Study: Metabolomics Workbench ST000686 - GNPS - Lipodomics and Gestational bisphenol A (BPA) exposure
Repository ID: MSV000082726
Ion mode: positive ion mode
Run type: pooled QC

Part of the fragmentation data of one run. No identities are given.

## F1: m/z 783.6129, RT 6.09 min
HIGH [> 20 %]: 184.0733,185.0760
MID [5–20 %]: 125.0001,781.0525

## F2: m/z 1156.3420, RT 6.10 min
HIGH [> 20 %]: 804.5551,1156.3259
MID [5–20 %]: 725.5521,725.5756,726.5638,745.4938,751.5719,752.5772,753.5840,778.5273,779.5349,802.5281,805.5490
LOW [≤ 5 %]: 666.4805,727.5781,728.5107,752.5997,806.5568

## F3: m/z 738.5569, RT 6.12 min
HIGH [> 20 %]: 597.4877
MID [5–20 %]: 184.0745,523.4650,545.5041,549.4911,666.4805,679.4540,679.4758,692.4941,725.5756,728.4981
LOW [≤ 5 %]: 555.4926

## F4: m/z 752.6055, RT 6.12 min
HIGH [> 20 %]: 569.5099,693.5023
MID [5–20 %]: 568.5070,692.4999

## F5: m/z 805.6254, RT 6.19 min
HIGH [> 20 %]: 184.0735,622.4902,746.4841,805.6210
LOW [≤ 5 %]: 600.5085,621.4872

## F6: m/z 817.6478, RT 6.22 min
HIGH [> 20 %]: 817.6435
MID [5–20 %]: 86.0977,184.0733,746.5693,806.5693
LOW [≤ 5 %]: 185.0760,198.0888,478.3299,550.3308,623.5039,634.4897,645.4825,646.4861,758.4808,769.4795,770.4808,807.5736,808.5958

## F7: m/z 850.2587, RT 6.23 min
HIGH [> 20 %]: 355.0703,371.1030,815.2162,850.2502
MID [5–20 %]: 184.0732,281.0500,297.0834,341.0189,429.0880,445.1215,503.1032,577.1231
LOW [≤ 5 %]: 223.0655,266.9999,299.0607,359.0306,415.0351,832.5865

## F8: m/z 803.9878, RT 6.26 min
HIGH [> 20 %]: 621.4861,745.4797
MID [5–20 %]: 146.9809,184.0719,599.5046

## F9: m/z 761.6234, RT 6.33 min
HIGH [> 20 %]: 184.0737,185.0767,186.0780
MID [5–20 %]: 187.0804

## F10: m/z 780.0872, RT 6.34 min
HIGH [> 20 %]: 575.5047,597.4866,721.4779
MID [5–20 %]: 146.9813,184.0727,579.5334
LOW [≤ 5 %]: 759.5796

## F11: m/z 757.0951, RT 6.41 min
HIGH [> 20 %]: 184.0735
MID [5–20 %]: 185.0773

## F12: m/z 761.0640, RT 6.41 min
HIGH [> 20 %]: 184.0737,185.0767
MID [5–20 %]: 186.0780

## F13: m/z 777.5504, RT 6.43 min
HIGH [> 20 %]: 777.5449
MID [5–20 %]: 478.3313,502.3299,575.5046,649.4244
LOW [≤ 5 %]: 184.0753,478.2632,479.3317,490.2965,503.3344,509.3035,521.3055,576.5067,605.5512,637.4243,649.9255,664.2729,737.4507

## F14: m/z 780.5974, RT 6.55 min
HIGH [> 20 %]: 184.0732,597.4861,721.4785
MID [5–20 %]: 146.9814,575.5040
LOW [≤ 5 %]: 625.5203,778.0585

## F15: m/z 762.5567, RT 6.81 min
HIGH [> 20 %]: 184.0728,185.0756,186.0776
MID [5–20 %]: 124.9998,760.1368

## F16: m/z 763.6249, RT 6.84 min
HIGH [> 20 %]: 184.0743,185.0772,186.0785
LOW [≤ 5 %]: 187.0810,761.1389

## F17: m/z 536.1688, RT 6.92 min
HIGH [> 20 %]: 281.0524,299.0623,415.0379,503.1095,519.1405,536.1677
MID [5–20 %]: 147.0658,149.0449,221.0848,326.9668,341.0196,344.9765
LOW [≤ 5 %]: 265.0209

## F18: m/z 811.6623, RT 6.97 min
HIGH [> 20 %]: 184.0737,185.0760
MID [5–20 %]: 125.0008,808.9948

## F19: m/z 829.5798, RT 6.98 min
HIGH [> 20 %]: 184.0738
MID [5–20 %]: 506.3621,526.3331,811.6702

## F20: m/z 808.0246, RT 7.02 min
HIGH [> 20 %]: 184.0737,625.5192,749.5125
MID [5–20 %]: 146.9816,603.5364
LOW [≤ 5 %]: 805.9789

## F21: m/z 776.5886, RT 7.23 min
HIGH [> 20 %]: 385.2758,392.2945
MID [5–20 %]: 184.0734,635.5426

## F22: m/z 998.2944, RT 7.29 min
HIGH [> 20 %]: 184.0730,355.0705,371.1029,429.0894,998.2910
MID [5–20 %]: 281.0510,341.0192,445.1215,503.1099,812.6169,963.2548
LOW [≤ 5 %]: 124.9988,299.0634,519.1426,524.3701,629.5536,725.1636,834.5999

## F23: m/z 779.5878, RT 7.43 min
HIGH [> 20 %]: 779.5787
MID [5–20 %]: 387.2892,388.2934,392.2938,393.2950,638.5601
LOW [≤ 5 %]: 294.3177,321.3394,337.2724,361.2751,362.2770,389.3065,418.3067,419.3116,637.5531,761.5701

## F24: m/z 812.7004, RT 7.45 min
HIGH [> 20 %]: 184.0734,185.0763
MID [5–20 %]: 794.6637
LOW [≤ 5 %]: 125.0001,810.0517

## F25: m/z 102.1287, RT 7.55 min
HIGH [> 20 %]: 60.0470,60.0832,102.1293
MID [5–20 %]: 58.0677,74.0996

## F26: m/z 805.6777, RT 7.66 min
HIGH [> 20 %]: 805.6791
MID [5–20 %]: 184.0732,746.6054
LOW [≤ 5 %]: 185.0774,495.2642,551.3265,607.3928,621.4902,622.4913,622.6132,746.4890,776.0994

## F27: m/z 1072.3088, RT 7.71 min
HIGH [> 20 %]: 355.0720,371.1024,1072.3096
MID [5–20 %]: 281.0523,429.0911,445.1207,1037.2777
LOW [≤ 5 %]: 266.9979,295.1004,297.0824,299.0612,341.0182,415.0364,503.1075,519.1387,577.1263,815.2099,836.6045

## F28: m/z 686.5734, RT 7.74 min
HIGH [> 20 %]: 339.2891,651.5430,669.5433,686.5726
MID [5–20 %]: 313.2557,387.2921
LOW [≤ 5 %]: 83.0869,171.1190,173.1292,201.1638,215.1767,295.2478,337.2747,365.3032,369.2829,370.3569

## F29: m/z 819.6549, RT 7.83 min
HIGH [> 20 %]: 819.6570
MID [5–20 %]: 184.0734,636.6281,760.6208,790.1174
LOW [≤ 5 %]: 390.3733,504.8437,518.3550,586.5947,604.6035,605.6065,612.6090,630.6212,760.5393,766.5433,790.6201,792.5604,817.0524

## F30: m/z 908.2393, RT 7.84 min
HIGH [> 20 %]: 355.0717,371.1028,445.1223,908.2422
MID [5–20 %]: 341.0181,429.0904
LOW [≤ 5 %]: 184.0741,223.0626,281.0514,297.0837,299.0625,359.0363,447.0995,503.1090,519.1432,821.6575,837.6709,878.6093

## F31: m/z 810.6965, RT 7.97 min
HIGH [> 20 %]: 627.5910,751.5847
MID [5–20 %]: 184.0734,626.5870,750.5807,792.6753

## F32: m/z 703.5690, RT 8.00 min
HIGH [> 20 %]: 184.0730,703.5713
MID [5–20 %]: 369.3523
LOW [≤ 5 %]: 135.1197,317.2146,335.2241,685.5698

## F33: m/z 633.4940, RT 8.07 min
HIGH [> 20 %]: 633.4856
MID [5–20 %]: 264.2670,265.2709
LOW [≤ 5 %]: 236.2332,263.2575,264.2778,363.2863,531.4753,556.2574,615.5252,615.6022,615.6360

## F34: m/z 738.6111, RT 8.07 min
HIGH [> 20 %]: 369.3507,577.5176,738.6006
MID [5–20 %]: 439.2989,465.3203,685.5695
LOW [≤ 5 %]: 243.2125,287.2753,339.2951,427.8280,439.3373,447.3518,465.3584,467.3716,580.5376

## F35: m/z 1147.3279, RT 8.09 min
HIGH [> 20 %]: 1147.3278
MID [5–20 %]: 355.0701,371.1009,372.1011,429.0872,430.0908,445.1201,446.1266,1112.2999
LOW [≤ 5 %]: 184.0717,281.0514,341.0182,356.0708,503.1035,504.1053,835.6691,836.6785,876.6857

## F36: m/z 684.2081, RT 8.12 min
HIGH [> 20 %]: 429.0920,684.2059
MID [5–20 %]: 221.0851,341.0193,355.0728
LOW [≤ 5 %]: 149.0451,207.0332,225.0448,266.9989,281.0519,299.0631,359.0317,371.1013,400.9906,563.0728,643.2907,648.6283,666.6354

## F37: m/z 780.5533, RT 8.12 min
HIGH [> 20 %]: 264.2698,780.5571
MID [5–20 %]: 597.4884,600.6100,721.4791
LOW [≤ 5 %]: 146.9816,184.0725,250.2532,252.2684,282.2809,361.2791,575.5081,588.6072,602.6281,618.6221,745.6345

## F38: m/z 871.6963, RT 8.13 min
HIGH [> 20 %]: 871.6877
MID [5–20 %]: 812.5735,813.6892
LOW [≤ 5 %]: 86.0982,184.0744,198.0906,668.6046,688.5782,752.5880,765.6103,800.6212,811.5630,811.6871,813.6048,823.6746,823.6917,841.6575,851.6729

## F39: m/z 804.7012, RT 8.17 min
HIGH [> 20 %]: 184.0730,804.6949
MID [5–20 %]: 185.0762,186.0781
LOW [≤ 5 %]: 621.4870,745.4786,786.6850

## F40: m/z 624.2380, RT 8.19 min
HIGH [> 20 %]: 207.0338,221.0838,225.0431,264.2706,295.1053,369.1210,624.2391
MID [5–20 %]: 149.0423,239.0928,281.0524,443.1402,589.5146,606.6154,607.5247
LOW [≤ 5 %]: 227.0240,607.3977

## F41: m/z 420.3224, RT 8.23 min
HIGH [> 20 %]: 411.3148,420.3200
MID [5–20 %]: 162.9462,264.2688,313.0084,325.0425,411.8170
LOW [≤ 5 %]: 149.0236,150.0278,171.1379,180.9574,184.0727,222.0173,240.0294,276.1678,284.9738,319.1975,403.1469

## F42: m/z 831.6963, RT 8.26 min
HIGH [> 20 %]: 184.0729,831.6953
MID [5–20 %]: 640.5974,764.5891,823.6644
LOW [≤ 5 %]: 185.0761,186.0802,648.5067,669.6578,772.5034,772.5546,802.1005,813.6913,824.6817

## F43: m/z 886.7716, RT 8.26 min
HIGH [> 20 %]: 886.7760
MID [5–20 %]: 86.0972,827.5870
LOW [≤ 5 %]: 184.0743,198.0879,603.5274,681.6133,703.5944,815.7044,823.6754,824.6736,826.6799,828.6727,856.6223,861.6566,868.7098,874.6694,883.8120

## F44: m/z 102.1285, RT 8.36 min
HIGH [> 20 %]: 60.0469,60.0837,102.1295
MID [5–20 %]: 58.0671,74.0982

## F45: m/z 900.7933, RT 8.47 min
HIGH [> 20 %]: 841.6083,900.7905
MID [5–20 %]: 86.0969,717.6163,829.7203
LOW [≤ 5 %]: 184.0715,198.0888,575.5098,605.4817,627.4625,629.4745,695.6353,840.6923

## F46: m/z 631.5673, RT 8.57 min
HIGH [> 20 %]: 262.2536,263.2563,613.6136
MID [5–20 %]: 250.2520,251.2558,264.2687,265.2721,280.2634,281.2672,601.6115,631.5620

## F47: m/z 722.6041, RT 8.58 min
HIGH [> 20 %]: 282.2780,369.3534,722.6092
MID [5–20 %]: 319.2245,687.5707
LOW [≤ 5 %]: 133.0872,135.1160,161.1310,175.1449,301.2851,303.2296,397.2799,432.3503,704.5811,705.5049

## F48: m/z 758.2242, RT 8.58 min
HIGH [> 20 %]: 184.0732,758.2247
MID [5–20 %]: 281.0516,341.0181,355.0706,415.0386,429.0904,503.1090
LOW [≤ 5 %]: 147.0653,221.0843,225.0412,299.0630,326.9647,359.0287,756.1195

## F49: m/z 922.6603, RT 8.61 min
HIGH [> 20 %]: 837.6846,922.6624
MID [5–20 %]: 778.6108,910.7195
LOW [≤ 5 %]: 577.5190,654.6217

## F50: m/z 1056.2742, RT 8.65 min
HIGH [> 20 %]: 1056.2804
MID [5–20 %]: 355.0706,371.1024,429.0894,445.1214,915.7120
LOW [≤ 5 %]: 266.9995,281.0528,285.0107,297.0827,299.0624,341.0179,359.0293,415.0376,503.1061,519.1404,635.4708,838.6926

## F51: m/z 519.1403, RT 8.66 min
HIGH [> 20 %]: 147.0654,281.0512,299.0628,326.9702,415.0354,503.1028,519.1388
MID [5–20 %]: 149.0448,221.0822,265.0216,267.0070,341.0216,344.9817,501.4987
LOW [≤ 5 %]: 79.0564,324.9848,359.0297

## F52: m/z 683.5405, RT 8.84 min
HIGH [> 20 %]: 410.3361,578.5233,683.5408
MID [5–20 %]: 315.1911,383.3174,384.3192,409.3310,438.3663,550.4896
LOW [≤ 5 %]: 297.1803,437.3653,465.4016,466.3966,496.4469,522.4581,577.5186,665.6616,681.3228

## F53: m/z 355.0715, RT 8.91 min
HIGH [> 20 %]: 234.9095,266.9966,355.0698
MID [5–20 %]: 73.0467,268.9824,285.0109
LOW [≤ 5 %]: 88.1124,250.9655,252.9115

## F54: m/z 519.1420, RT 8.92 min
HIGH [> 20 %]: 281.0515,299.0636,415.0376,503.1044,519.1389
MID [5–20 %]: 147.0642,149.0447,207.0293,221.0844,223.0635,324.9830,326.9670,341.0170,429.0807
LOW [≤ 5 %]: 265.0181,344.9786,359.0332,488.8253

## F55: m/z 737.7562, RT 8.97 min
HIGH [> 20 %]: 88.1127,737.7512
MID [5–20 %]: 264.2686,632.6342
LOW [≤ 5 %]: 59.0629,252.2609,282.2831,579.5281,650.4579,650.6474,702.5868,735.3870

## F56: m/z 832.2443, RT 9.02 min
HIGH [> 20 %]: 355.0712,832.2418
MID [5–20 %]: 281.0511,429.0887
LOW [≤ 5 %]: 184.0729,221.0851,239.0958,266.9998,299.0622,341.0190,415.0371,489.0545,503.1083,577.1299,649.5158,773.5127,815.7010

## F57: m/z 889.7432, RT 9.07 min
HIGH [> 20 %]: 854.7324
MID [5–20 %]: 576.5079,598.4900
LOW [≤ 5 %]: 574.4886,597.4869,836.7203

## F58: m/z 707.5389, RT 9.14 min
HIGH [> 20 %]: 369.3536,370.3554,707.5397
MID [5–20 %]: 339.1931,672.5792
LOW [≤ 5 %]: 147.1150,149.1338,161.1324,243.2085,244.2137,303.2308,304.2390

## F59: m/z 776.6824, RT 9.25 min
HIGH [> 20 %]: 88.1125,184.0729,577.5195,680.6234
MID [5–20 %]: 369.3533,385.2722,574.4865,635.5441,640.6237,642.6369,758.6481,758.7358,759.7117
LOW [≤ 5 %]: 185.0764,688.6606,716.5548,716.5786,758.4800

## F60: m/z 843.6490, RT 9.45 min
HIGH [> 20 %]: 843.6497
LOW [≤ 5 %]: 184.0731,549.4829,565.5163,587.4676,589.4235,643.4730,685.5551,793.6302,825.7388,826.7752

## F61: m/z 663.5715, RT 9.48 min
HIGH [> 20 %]: 369.3524,495.2660,551.3275,607.3937,663.5640
MID [5–20 %]: 277.2171,294.2115,295.2259,439.2035
LOW [≤ 5 %]: 147.1157,243.2092,293.2105,327.0913,526.8949,543.9141

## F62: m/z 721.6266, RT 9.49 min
HIGH [> 20 %]: 721.6312
MID [5–20 %]: 397.2812,439.3789,451.2212,521.4556,549.4816,580.5366,717.5920
LOW [≤ 5 %]: 59.0625,184.0717,265.2483,465.3913,467.4111,469.2105,595.3555,686.6865,703.6730,717.6209

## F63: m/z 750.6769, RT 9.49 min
HIGH [> 20 %]: 549.4883,750.6697
MID [5–20 %]: 88.1129,477.3934
LOW [≤ 5 %]: 451.3800,453.3930,465.3911,479.4088,491.4131,493.4233,505.4246,521.4548,563.5080,575.5027,577.5280,591.5312,732.7171,733.6056

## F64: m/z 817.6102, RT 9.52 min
HIGH [> 20 %]: 817.6188
MID [5–20 %]: 184.0728
LOW [≤ 5 %]: 185.0765,186.0775,439.3766,465.3971,493.4254,519.4400,520.4401,521.4540,522.4540,542.4250,577.5212,599.4952,600.5083,603.5353,799.6905,800.6837

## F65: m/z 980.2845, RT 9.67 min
HIGH [> 20 %]: 980.2791
MID [5–20 %]: 281.0513,355.0704,429.0900,503.1078,871.6846
LOW [≤ 5 %]: 221.0833,295.1018,299.0624,341.0164,415.0375,563.0726,577.5244,821.6551,920.5910,922.6968,922.7819,963.2525

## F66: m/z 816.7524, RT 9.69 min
HIGH [> 20 %]: 517.4268,519.4427,521.4581,599.5058,799.6848
MID [5–20 %]: 261.2211,543.4424,545.4581,547.4729,571.4739,573.4892,601.5209,781.6739
LOW [≤ 5 %]: 263.2372

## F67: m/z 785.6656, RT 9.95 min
HIGH [> 20 %]: 785.6649
MID [5–20 %]: 184.0732
LOW [≤ 5 %]: 185.0759,481.4290,507.4400,509.4644,521.4567,531.4409,537.4820,543.4408,563.5041,767.6445,767.7452,783.1251

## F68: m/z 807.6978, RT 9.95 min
HIGH [> 20 %]: 507.4420,508.4455,509.4574,510.4604,521.4576,522.4614,533.4575,534.4612,535.4734,536.4764,547.4739,548.4769,561.4892,562.4924,564.5092,576.5092,590.5250
MID [5–20 %]: 589.5211

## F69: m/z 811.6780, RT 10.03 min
HIGH [> 20 %]: 811.6783
MID [5–20 %]: 184.0731
LOW [≤ 5 %]: 185.0762,507.4426,529.4232,531.4411,533.4575,547.4800,549.4940,555.4401,752.5711,793.6460

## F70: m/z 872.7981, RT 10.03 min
HIGH [> 20 %]: 573.4861,574.4926,575.4979,576.5076,577.5113,598.4932,599.4969,600.5082,601.5120,855.7376
MID [5–20 %]: 261.2222,262.2253,572.4769,597.4884,602.5248,603.5265,837.7264
LOW [≤ 5 %]: 869.9501

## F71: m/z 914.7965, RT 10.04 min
HIGH [> 20 %]: 597.4860,599.5009,601.5160,603.5346,897.7560
MID [5–20 %]: 88.1133,263.2369,337.2721,339.2885,605.5498,615.4960,879.7374
LOW [≤ 5 %]: 573.4812,577.5209,861.7206,896.8427

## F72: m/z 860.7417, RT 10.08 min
HIGH [> 20 %]: 561.4851,562.4909,563.4942,600.5067,601.5098,843.7341
MID [5–20 %]: 560.4744,564.5053,565.5089,574.4904,575.4961,586.4914,587.4957,588.5074,589.5098,599.5021,602.5217,603.5256

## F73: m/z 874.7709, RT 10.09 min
HIGH [> 20 %]: 874.7693
MID [5–20 %]: 575.4943,576.5021,577.5078,578.5133,600.5005,601.5048,857.7419
LOW [≤ 5 %]: 550.4883,551.4944,552.4949,573.4827,574.4875,579.5193,599.4944,602.5179,603.5223,839.7379

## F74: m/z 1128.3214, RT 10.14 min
HIGH [> 20 %]: 1128.3201
MID [5–20 %]: 355.0714,429.0907
LOW [≤ 5 %]: 221.0852,239.0961,281.0523,295.1031,299.0631,341.0196,369.1208,415.0370,489.0545,503.1090,577.1245,625.5262,651.1440,1111.3069,1124.6941
